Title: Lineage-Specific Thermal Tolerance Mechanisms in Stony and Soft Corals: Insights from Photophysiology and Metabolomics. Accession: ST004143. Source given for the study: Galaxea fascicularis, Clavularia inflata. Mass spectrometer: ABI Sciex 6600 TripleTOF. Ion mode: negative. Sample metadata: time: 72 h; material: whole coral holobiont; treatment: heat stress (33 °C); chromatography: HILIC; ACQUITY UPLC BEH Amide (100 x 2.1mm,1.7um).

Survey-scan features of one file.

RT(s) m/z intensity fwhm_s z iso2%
101 186.079 6.2e5 14 - -
101 612.407 5.4e5 5 - -
101 157.015 5.3e5 19 - -
102 387.252 9.4e5 7 - -
102 782.539 7.2e5 6 - -
102 210.027 7.1e5 13 - -
102 77.015 4.9e5 8 - -
102 347.259 6.7e6 6 1 -
102 383.280 1.8e6 7 1 -
102 451.283 1.7e6 14 - -
102 764.526 9.5e5 20 - -
102 163.026 8.3e5 32 - -
102 547.234 6.7e5 5 - -
102 226.072 5.5e5 13 - -
102 165.020 5.4e5 10 - -
102 212.022 4.9e5 5 - -
102 571.405 4.8e5 5 - -
103 181.087 7.4e5 19 - -
103 98.036 6.8e5 19 - -
103 568.386 6.1e5 5 - -
104 828.605 7.7e5 10 - -
104 626.311 7.0e5 5 - -
104 149.977 5.0e5 7 - -
104 587.392 1.2e6 8 - -
104 262.047 7.0e5 22 - -
104 171.031 6.9e5 28 - -
104 630.400 6.5e5 5 - -
104 150.031 5.4e5 7 - -
104 223.074 5.4e5 13 - -
104 93.046 4.7e5 7 - -
105 648.397 8.4e6 5 1 -
105 862.589 9.0e5 11 - -
105 162.031 4.8e5 11 - -
106 568.280 3.8e6 12 - -
106 563.323 1.3e6 8 - -
106 861.584 1.0e6 20 - -
106 542.371 9.3e5 6 - -
106 211.074 5.5e5 7 - -
106 811.588 5.0e5 4 - -
106 166.015 4.8e5 12 - -
106 530.370 6.7e6 7 1 -
106 141.021 2.9e6 96 - -
106 327.218 2.3e6 5 - -
106 898.620 2.2e6 13 1 -
106 739.516 1.5e6 19 - -
106 169.052 1.2e6 92 - -
106 606.329 1.2e6 5 - -
106 593.366 9.6e5 7 - -
106 134.047 9.0e5 33 - -
106 277.060 8.8e5 5 - -
106 159.068 8.5e5 35 - -
106 345.094 7.3e5 4 - -
106 284.089 7.2e5 5 - -
106 118.918 6.7e5 16 - -
106 650.455 6.1e5 8 - -
106 152.047 5.5e5 5 - -
107 130.041 4.7e6 104 - -
107 327.233 3.5e6 9 1 -
107 809.582 3.0e6 24 - -
107 842.595 2.1e6 20 1 -
107 884.604 1.1e6 14 1 -
107 634.381 8.9e5 3 - -
107 195.067 6.3e5 11 - -
108 870.586 1.2e6 10 1 -
108 101.061 1.1e6 6 - -
108 227.093 8.0e5 15 - -
108 72.009 5.8e5 13 - -
108 141.031 5.2e5 4 - -
108 148.040 5.1e5 4 - -
108 116.025 9.0e6 69 - -
108 75.009 7.4e6 16 - -
108 533.409 2.0e6 6 1 -
108 636.442 1.6e6 9 - -
108 593.428 1.0e6 7 - -
108 103.030 7.7e5 30 - -
108 96.057 7.2e5 17 - -
108 173.036 6.4e5 21 - -
108 206.004 6.3e5 4 - -
108 199.134 6.3e5 5 - -
108 206.021 5.7e5 7 - -
108 160.052 5.0e5 7 - -
108 849.470 4.7e5 5 - -
109 301.217 7.0e6 12 1 -
109 303.160 2.0e6 13 - -
109 902.602 1.9e6 11 1 -
109 580.314 1.2e6 7 - -
109 740.521 1.1e6 19 - -
109 585.380 5.8e5 3 - -
109 798.591 5.5e5 3 - -
110 537.307 2.0e6 8 1 -
110 785.577 1.7e6 21 - -
110 860.621 9.6e5 26 - -
110 597.328 9.0e5 7 - -
110 144.020 7.8e5 40 - -
110 351.254 7.4e5 3 - -
110 641.318 6.9e5 4 - -
110 467.230 6.1e5 6 - -
110 173.058 6.1e5 24 - -
110 124.004 5.9e5 11 - -
110 152.035 5.0e5 6 - -
110 195.042 4.8e5 6 - -
110 519.391 9.8e5 5 - -
110 172.106 7.5e5 4 - -
110 326.883 7.2e5 5 - -
111 437.304 7.4e6 9 1 -
111 325.202 3.1e6 11 1 -
112 236.990 4.3e6 65 - -
112 565.396 2.2e6 7 1 -
112 515.323 2.0e6 5 - -
112 95.050 1.1e6 8 - -
112 575.344 8.0e5 3 - -
112 541.352 7.2e5 3 - -
112 858.610 5.2e6 24 - -
112 784.574 2.8e6 22 - -
112 548.381 2.3e6 6 - -
112 838.526 1.4e6 5 - -
112 329.176 1.2e6 21 - -
112 208.063 8.1e5 38 - -
112 304.130 7.9e5 11 - -
112 173.083 6.7e5 16 - -
112 209.058 6.6e5 24 - -
113 534.329 6.1e6 6 1 -
113 279.233 5.2e6 9 1 -
113 505.375 4.4e6 7 1 -
113 323.187 4.0e6 11 1 -
113 841.593 3.7e6 20 - -
113 551.344 3.4e6 7 - -
113 193.087 2.3e6 8 - -
113 556.311 1.5e6 7 - -
113 558.328 1.5e6 7 - -
113 595.334 1.2e6 8 - -
113 703.370 1.1e6 5 - -
113 287.202 1.1e6 6 - -
113 261.150 9.0e5 9 - -
113 468.157 5.5e5 5 - -
114 613.287 8.5e6 7 1 -
114 491.323 7.5e6 7 1 -
114 340.898 7.4e6 18 - -
114 277.217 7.1e6 7 1 -
114 229.196 5.8e6 7 1 -
114 572.272 5.2e6 6 1 -
114 169.087 5.0e6 5 - -
114 810.646 4.8e6 7 1 -
114 547.271 4.5e6 7 1 39
114 291.911 3.9e6 18 - -
114 1019.558 2.4e6 5 1 -
114 574.288 2.3e6 7 - -
114 527.300 2.2e6 7 - -
114 149.097 1.8e6 8 - -
114 555.279 1.6e6 5 - -
114 541.269 1.5e6 7 - -
114 927.511 1.1e6 29 - -
114 954.530 1.0e6 34 - -
114 523.257 9.0e5 15 - -
114 1001.606 8.5e5 5 - -
114 124.015 8.4e5 9 - -
114 665.460 7.6e5 4 - -
114 767.475 7.2e5 4 - -
114 292.913 7.1e6 18 - -
114 615.302 4.0e6 7 1 -
114 1021.573 3.0e6 5 1 -
114 513.307 2.0e6 7 - -
114 819.596 1.9e6 7 - -
114 556.279 1.6e6 6 - -
114 1023.585 1.6e6 4 - -
114 423.289 1.5e6 6 - -
114 235.082 1.2e6 6 - -
114 808.585 8.9e5 11 - -
114 199.134 8.4e5 5 - -
114 407.207 7.6e5 6 - -
115 571.313 8.7e6 6 1 13
115 337.899 5.0e6 16 - -
115 289.913 4.0e6 18 - -
115 866.514 7.5e5 5 - -
115 706.475 7.3e5 4 - -
115 931.541 7.0e5 31 - -
115 348.190 6.8e5 6 - -
115 94.030 6.8e5 33 - -
116 79.030 7.7e6 46 - -
116 294.910 7.2e6 18 - -
116 309.207 2.2e6 11 - -
116 345.171 1.5e6 12 - -
116 706.348 1.1e6 3 - -
116 95.014 1.0e6 65 - -
116 147.031 1.0e6 62 - -
116 341.902 1.0e6 13 - -
116 487.291 8.5e5 6 - -
116 148.040 8.2e5 5 - -
116 214.954 7.6e5 16 - -
116 839.495 7.5e5 21 - -
116 173.047 6.2e5 35 - -
116 186.042 6.2e5 7 - -
116 89.014 7.9e6 57 - -
116 337.239 5.3e6 5 - -
116 886.627 5.2e6 7 1 15
116 818.592 4.3e6 7 - -
116 845.611 2.4e6 7 1 -
116 319.228 2.1e6 6 - -
116 820.592 1.9e6 7 1 -
116 248.078 1.2e6 5 - -
116 825.621 1.2e6 6 - -
116 87.070 1.1e6 5 - -
116 808.631 9.6e5 5 - -
116 900.638 8.7e5 10 - -
116 293.916 8.2e5 8 - -
117 224.033 6.6e6 7 - -
117 103.004 5.0e6 9 - -
117 119.976 4.6e6 15 - -
117 71.014 2.4e6 47 - -
117 251.202 2.3e6 7 - -
117 86.958 2.2e6 6 - -
117 227.202 2.1e6 8 - -
117 226.030 2.0e6 8 - -
117 231.062 1.8e6 5 - -
117 300.087 1.8e6 8 - -
117 409.273 1.4e6 8 - -
117 842.640 1.3e6 5 1 -
117 624.420 1.3e6 9 - -
117 363.181 1.3e6 20 - -
117 692.460 1.3e6 5 - -
117 297.244 1.2e6 23 - -
117 204.052 1.1e6 5 - -
117 212.956 9.1e5 18 - -
117 112.040 8.6e5 7 - -
117 132.020 8.0e5 36 - -
117 280.895 6.6e5 5 - -
118 95.952 6.6e6 5 - -
118 292.068 5.0e6 6 - -
118 101.024 3.4e6 9 - -
118 143.035 3.4e6 74 - -
118 251.052 2.0e6 6 - -
118 185.048 1.1e6 7 - -
118 872.612 1.1e6 5 1 -
118 804.578 1.0e6 4 - -
118 209.082 9.4e5 7 - -
118 293.212 9.2e5 28 - -
118 172.993 8.5e5 13 - -
118 73.029 8.3e5 9 - -
118 117.029 7.6e5 5 - -
118 152.986 6.6e6 7 - -
118 617.439 3.8e6 5 1 -
118 365.197 3.4e6 18 1 -
118 847.303 2.1e6 5 - -
118 167.036 1.8e6 63 - -
118 453.159 1.6e6 7 - -
118 241.160 1.3e6 5 - -
118 221.067 1.3e6 8 - -
118 270.216 1.2e6 20 - -
118 151.026 1.0e6 69 - -
118 161.036 9.0e5 16 - -
118 98.956 8.2e5 6 - -
118 267.197 7.7e5 27 - -
118 249.186 6.5e5 4 - -
119 300.076 6.3e6 7 1 -
119 754.585 5.5e6 6 1 -
119 136.991 4.9e6 7 - -
119 259.061 4.3e6 8 - -
119 243.175 4.0e6 3 - -
119 650.230 3.3e6 6 - -
119 79.957 3.3e6 8 - -
119 633.215 2.7e6 5 - -
119 502.248 2.5e6 3 - -
119 242.070 2.4e6 7 - -
119 259.170 2.2e6 5 - -
119 183.048 2.2e6 7 - -
119 694.221 1.5e6 5 - -
119 830.287 1.4e6 5 - -
119 166.018 1.4e6 7 - -
119 891.294 1.2e6 3 - -
119 80.965 1.1e6 9 - -
119 74.004 9.5e5 35 - -
119 1044.374 9.3e5 5 - -
119 863.495 8.6e5 3 - -
119 653.206 7.8e5 3 - -
119 248.963 7.5e5 18 - -
119 1088.367 7.4e5 3 - -
119 158.036 6.8e5 24 - -
120 572.417 4.9e6 5 1 -
120 596.394 4.7e6 6 1 42
120 664.428 4.6e6 6 1 -
120 623.413 4.5e6 7 - -
120 740.568 4.4e6 5 1 -
120 603.422 1.8e6 4 - -
120 209.118 1.7e6 5 - -
120 787.282 1.3e6 3 - -
120 620.438 1.1e6 3 - -
120 327.158 9.6e5 3 - -
120 295.228 9.5e5 29 - -
120 377.233 8.7e5 24 - -
120 260.942 8.6e5 17 - -
120 133.041 7.6e5 5 - -
120 269.212 6.0e6 24 - -
120 271.228 3.3e6 24 - -
120 535.305 3.0e6 17 - -
120 766.539 2.2e6 17 1 -
120 138.031 1.1e6 6 - -
120 637.470 1.1e6 7 - -
120 266.082 8.1e5 5 - -
120 208.063 6.8e5 22 - -
120 164.047 6.4e5 6 - -
121 99.020 8.0e6 3 - -
121 570.401 5.9e6 5 1 -
121 762.530 2.9e6 5 1 61
121 830.565 2.1e6 5 1 -
121 80.729 1.7e6 5 - -
121 198.061 1.4e6 9 - -
121 419.208 1.3e6 9 - -
121 327.218 1.1e6 7 - -
121 623.363 1.1e6 7 - -
121 592.408 1.0e6 6 - -
121 652.209 9.7e5 3 - -
121 165.056 9.5e5 19 - -
121 110.940 9.4e5 25 - -
121 630.433 9.0e5 3 - -
121 159.020 7.7e5 8 - -
121 314.001 7.5e5 6 - -
122 589.408 8.4e6 5 1 -
122 822.501 2.6e6 3 - -
122 677.370 2.0e6 9 1 -
122 628.326 1.5e6 4 - -
122 631.418 1.5e6 5 - -
122 381.265 1.3e6 7 - -
122 789.548 1.3e6 3 - -
122 769.560 1.2e6 7 - -
122 626.328 1.1e6 5 - -
122 232.042 1.1e6 8 - -
122 350.205 1.1e6 25 - -
122 197.118 1.1e6 3 - -
122 593.405 1.0e6 3 - -
122 202.072 1.0e6 9 - -
122 930.531 9.6e5 9 - -
122 708.419 9.0e5 3 - -
122 258.065 9.0e5 7 - -
122 121.041 6.3e5 39 - -
122 128.026 5.5e5 8 - -
122 544.386 6.0e6 6 1 -
122 606.422 3.1e6 5 1 -
122 632.413 2.1e6 4 - -
122 170.047 1.2e6 92 - -
122 536.308 1.0e6 19 - -
122 138.023 1.0e6 5 - -
122 866.515 9.4e5 6 - -
122 123.020 8.7e5 83 - -
122 88.015 7.3e5 42 - -
122 616.419 6.6e5 3 - -
123 135.045 2.6e6 17 - -
123 272.078 2.6e6 17 - -
123 188.398 2.0e6 25 - -
123 115.040 1.9e6 36 - -
123 197.065 1.7e6 18 - -
123 870.625 1.4e6 20 1 -
123 628.402 1.1e6 3 - -
123 271.207 1.0e6 12 - -
123 575.392 1.0e6 3 - -
123 227.068 8.7e5 6 - -
123 162.056 7.7e5 13 - -
123 189.129 7.6e5 9 - -
123 342.265 6.5e5 7 - -
124 200.986 5.4e6 19 - -
124 132.045 3.2e6 14 - -
124 568.362 3.0e6 5 1 37
124 315.197 2.4e6 19 1 -
124 321.171 1.7e6 14 - -
124 297.171 1.2e6 8 - -
124 233.118 1.2e6 13 - -
124 275.006 1.1e6 20 - -
124 595.382 2.6e6 4 - -
124 698.521 2.2e6 4 - -
124 136.943 1.8e6 71 - -
124 279.160 1.5e6 6 - -
124 136.023 8.8e5 19 - -
124 107.050 8.5e5 5 - -
124 879.503 8.3e5 19 - -
124 132.020 7.6e5 32 - -
124 149.011 6.1e5 11 - -
125 150.056 2.7e6 19 - -
125 214.018 2.7e6 15 1 -
125 216.981 1.5e6 39 - -
125 765.484 1.3e6 23 - -
125 136.999 6.1e5 13 - -
126 274.003 9.3e6 19 - -
126 89.015 7.8e6 17 - -
126 197.013 4.3e6 17 - -
126 135.945 3.8e6 72 - -
126 393.192 3.4e6 9 1 -
126 230.997 3.4e6 21 - -
126 554.347 2.2e6 4 1 -
126 72.993 2.1e6 50 - -
126 115.030 1.8e6 22 - -
126 581.366 1.2e6 4 - -
126 211.997 1.1e6 9 - -
126 560.384 8.2e5 4 - -
126 780.520 7.9e5 17 - -
126 103.030 7.8e5 23 - -
126 236.984 6.9e5 8 - -
126 813.585 6.2e5 11 - -
126 793.515 6.1e5 9 - -
126 227.202 5.7e5 9 - -
126 164.010 5.7e5 11 - -
126 275.999 5.3e5 5 - -
